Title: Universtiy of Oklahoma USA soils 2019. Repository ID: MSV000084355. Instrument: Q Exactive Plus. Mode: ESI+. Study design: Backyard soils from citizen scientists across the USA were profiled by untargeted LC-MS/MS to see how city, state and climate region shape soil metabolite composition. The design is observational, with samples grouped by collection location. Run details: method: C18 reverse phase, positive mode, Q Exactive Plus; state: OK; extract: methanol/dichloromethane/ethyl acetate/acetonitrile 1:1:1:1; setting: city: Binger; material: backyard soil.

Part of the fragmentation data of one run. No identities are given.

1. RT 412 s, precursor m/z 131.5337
mz = [122.0194,99.0036,97.0080,86.0969,69.0704];
intensity = [0.75,0.47,0.10,1.00,0.04];

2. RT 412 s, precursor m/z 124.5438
mz = [107.0604,84.0561,84.0448,83.0608];
intensity = [0.30,0.24,0.13,1.00];

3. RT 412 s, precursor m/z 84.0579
mz = [84.0559,56.0502];
intensity = [1.00,0.56];

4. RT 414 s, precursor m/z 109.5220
mz = [96.0095,87.0044,86.0066,77.9992,72.9376,69.0453];
intensity = [0.12,1.00,0.04,0.14,0.05,0.05];

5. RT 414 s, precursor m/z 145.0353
mz = [145.0354,122.0193,121.9662,104.0094,103.9556,97.0079,78.9975,62.9297];
intensity = [0.23,1.00,0.58,0.05,0.09,0.12,0.07,0.26];

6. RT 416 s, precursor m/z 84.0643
mz = [70.1015,56.0502];
intensity = [0.06,1.00];

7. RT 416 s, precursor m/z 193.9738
mz = [176.0698,135.0440,107.0494,58.0658];
intensity = [0.04,1.00,0.21,0.25];

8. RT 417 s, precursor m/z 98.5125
mz = [57.0454,56.9655];
intensity = [0.09,1.00];

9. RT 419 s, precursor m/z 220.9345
mz = [198.0007,174.9843,90.9769,70.8768,57.0707];
intensity = [0.10,0.14,1.00,0.07,0.12];

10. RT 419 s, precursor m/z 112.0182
mz = [100.0288,100.0116,98.0075,89.0023,86.0186,77.0133,68.0078,67.0546,61.0400,56.9654];
intensity = [0.06,0.06,0.56,1.00,0.11,0.33,0.20,0.05,0.07,0.20];

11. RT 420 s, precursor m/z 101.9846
mz = [88.0235,79.0183,70.0131,56.9655];
intensity = [0.25,0.39,0.12,1.00];

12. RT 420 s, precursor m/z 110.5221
mz = [99.0139,97.0097,96.0095,88.0235,88.0045,87.0044,77.9991,72.9376,69.0451,56.9654];
intensity = [0.07,0.16,0.14,0.12,0.30,1.00,0.13,0.08,0.06,0.11];

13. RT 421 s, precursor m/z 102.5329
mz = [88.0236,79.0183,70.0132,56.9655];
intensity = [0.19,0.28,0.09,1.00];

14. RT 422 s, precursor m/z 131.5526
mz = [122.0193,99.0035,97.0081,86.0969];
intensity = [0.50,0.28,0.06,1.00];

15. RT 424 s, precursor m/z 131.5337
mz = [122.0193,99.0036,97.0080,86.0968];
intensity = [0.56,0.33,0.08,1.00];

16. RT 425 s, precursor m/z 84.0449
mz = [84.0448,56.0502];
intensity = [1.00,0.23];

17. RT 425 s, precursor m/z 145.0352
mz = [145.0349,122.0193,121.9662,103.9559,97.0081,62.9297];
intensity = [0.25,1.00,0.89,0.09,0.15,0.38];

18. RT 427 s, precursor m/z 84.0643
mz = [56.0502];
intensity = [1.00];

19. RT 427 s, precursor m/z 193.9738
mz = [135.0440,107.0493,58.0658];
intensity = [1.00,0.22,0.27];

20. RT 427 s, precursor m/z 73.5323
mz = [69.7835,60.3672,57.1981,57.0342,56.0501];
intensity = [0.17,0.16,0.18,0.19,1.00];

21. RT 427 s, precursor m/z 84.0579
mz = [84.0559,79.9516,56.0501];
intensity = [1.00,0.04,0.56];

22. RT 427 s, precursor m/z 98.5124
mz = [70.0656,57.0455,56.9655];
intensity = [0.05,0.13,1.00];

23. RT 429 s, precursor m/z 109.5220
mz = [96.0097,87.0044,86.0068,77.9992,72.9375];
intensity = [0.14,1.00,0.04,0.13,0.04];

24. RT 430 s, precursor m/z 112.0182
mz = [112.0181,107.0127,100.0291,98.0075,89.0023,86.0186,77.0133,68.0084,61.0402,56.9655];
intensity = [0.28,0.06,0.06,0.61,1.00,0.07,0.32,0.06,0.06,0.23];

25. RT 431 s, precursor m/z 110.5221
mz = [97.0099,96.0096,90.9481,88.0234,88.0046,87.0044,77.9992,72.9377,69.0452,56.9655];
intensity = [0.19,0.15,0.06,0.08,0.30,1.00,0.12,0.06,0.06,0.08];

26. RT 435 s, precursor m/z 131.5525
mz = [122.0194,99.0035,86.0968,69.0703];
intensity = [0.35,0.20,1.00,0.04];

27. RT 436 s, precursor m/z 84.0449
mz = [84.0448,56.0502];
intensity = [1.00,0.22];

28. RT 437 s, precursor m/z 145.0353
mz = [145.0354,122.0193,121.9662,103.9559,97.0079,84.9601,78.9977,62.9297];
intensity = [0.22,0.73,1.00,0.14,0.12,0.05,0.08,0.52];

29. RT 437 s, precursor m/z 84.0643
mz = [81.9607,56.0501];
intensity = [0.06,1.00];

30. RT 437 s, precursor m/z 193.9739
mz = [176.0704,135.0440,107.0493,58.0658];
intensity = [0.05,1.00,0.21,0.29];

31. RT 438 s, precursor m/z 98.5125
mz = [57.0454,56.9655];
intensity = [0.15,1.00];

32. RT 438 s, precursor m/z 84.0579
mz = [84.0560,56.0502];
intensity = [1.00,0.48];

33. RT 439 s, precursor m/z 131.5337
mz = [122.0193,99.0034,86.0968];
intensity = [0.46,0.16,1.00];

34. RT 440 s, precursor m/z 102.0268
mz = [88.0236,79.0184,70.0131,56.9655];
intensity = [0.25,0.51,0.14,1.00];

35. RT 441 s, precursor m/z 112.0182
mz = [112.0180,98.0077,89.0024,77.0133,61.0403,56.9655,56.0502];
intensity = [0.23,0.52,1.00,0.24,0.04,0.18,0.04];

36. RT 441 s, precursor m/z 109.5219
mz = [96.0096,90.9481,87.0044,77.9993,72.9377,69.0453];
intensity = [0.11,0.04,1.00,0.13,0.06,0.06];

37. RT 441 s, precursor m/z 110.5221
mz = [99.0136,97.0099,96.0097,88.0236,88.0046,87.0045,77.9993,72.9377,69.0454,56.9656];
intensity = [0.05,0.23,0.14,0.06,0.35,1.00,0.14,0.07,0.07,0.07];

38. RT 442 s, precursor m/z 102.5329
mz = [88.0235,79.0184,70.0132,56.9655];
intensity = [0.15,0.28,0.10,1.00];

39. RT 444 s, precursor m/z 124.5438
mz = [107.0605,84.0561,84.0448,83.0608];
intensity = [0.29,0.19,0.14,1.00];

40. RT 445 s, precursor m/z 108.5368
mz = [90.9860,86.0067,73.0399,67.0549];
intensity = [0.07,1.00,0.06,0.11];

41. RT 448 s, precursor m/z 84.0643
mz = [56.0502];
intensity = [1.00];

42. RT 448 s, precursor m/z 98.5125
mz = [70.0657,57.0454,56.9655];
intensity = [0.07,0.16,1.00];

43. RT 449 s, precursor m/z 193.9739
mz = [135.0440,107.0494,58.0658];
intensity = [1.00,0.19,0.24];

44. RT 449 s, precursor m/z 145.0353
mz = [145.0350,122.0193,121.9662,103.9557,62.9297];
intensity = [0.10,0.35,1.00,0.12,0.40];

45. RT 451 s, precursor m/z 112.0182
mz = [112.0179,107.0127,98.0076,89.0022,86.0183,77.0135,70.0657,68.0082,61.9684,56.9656];
intensity = [0.21,0.06,0.76,1.00,0.05,0.10,0.06,0.04,0.05,0.09];

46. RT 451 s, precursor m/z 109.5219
mz = [98.0141,96.0096,87.0044,77.9992,72.9376,69.0454];
intensity = [0.05,0.11,1.00,0.14,0.05,0.07];

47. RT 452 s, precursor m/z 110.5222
mz = [99.0142,97.0098,96.0097,90.9481,88.0235,88.0046,87.0044,77.9992,72.9376,69.0453];
intensity = [0.06,0.19,0.13,0.04,0.07,0.35,1.00,0.14,0.06,0.06];

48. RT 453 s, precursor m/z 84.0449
mz = [84.0448,56.0502];
intensity = [1.00,0.19];

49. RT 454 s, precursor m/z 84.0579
mz = [84.0560,56.0501];
intensity = [1.00,0.55];

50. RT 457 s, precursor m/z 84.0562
mz = [84.0560,56.0502];
intensity = [1.00,0.46];

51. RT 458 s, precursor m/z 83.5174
mz = [71.7253,66.2530,62.3890];
intensity = [1.00,0.35,0.40];

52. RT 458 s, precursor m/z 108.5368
mz = [86.0068,73.0426,67.0547];
intensity = [1.00,0.11,0.25];

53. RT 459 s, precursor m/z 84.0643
mz = [69.0808,58.9815,56.0502,53.0370];
intensity = [0.07,0.07,1.00,0.06];

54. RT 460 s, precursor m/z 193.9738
mz = [135.0441,107.0494,58.0658];
intensity = [1.00,0.21,0.28];

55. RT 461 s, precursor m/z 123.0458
mz = [120.0066,79.0184,70.0131,56.9655];
intensity = [0.39,1.00,0.49,0.59];

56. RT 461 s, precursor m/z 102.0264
mz = [88.0235,79.0183,70.0132,56.9655];
intensity = [0.18,0.50,0.14,1.00];

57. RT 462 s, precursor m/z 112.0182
mz = [112.0182,101.0107,98.0075,89.0023,88.0047,79.9974,77.0134,56.9655];
intensity = [0.15,0.05,0.44,1.00,0.06,0.05,0.11,0.06];

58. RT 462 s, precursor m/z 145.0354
mz = [145.0350,122.0193,121.9662,103.9561,62.9297];
intensity = [0.07,0.22,1.00,0.13,0.49];

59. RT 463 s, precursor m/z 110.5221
mz = [99.0136,97.0099,96.0098,93.0452,90.9481,88.0047,87.0045,77.9993,72.9376,69.0454];
intensity = [0.07,0.29,0.11,0.05,0.05,0.53,1.00,0.16,0.08,0.10];

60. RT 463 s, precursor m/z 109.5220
mz = [98.0139,96.0097,87.0044,86.0066,77.9992,72.9376,69.0452];
intensity = [0.08,0.12,1.00,0.04,0.16,0.06,0.05];
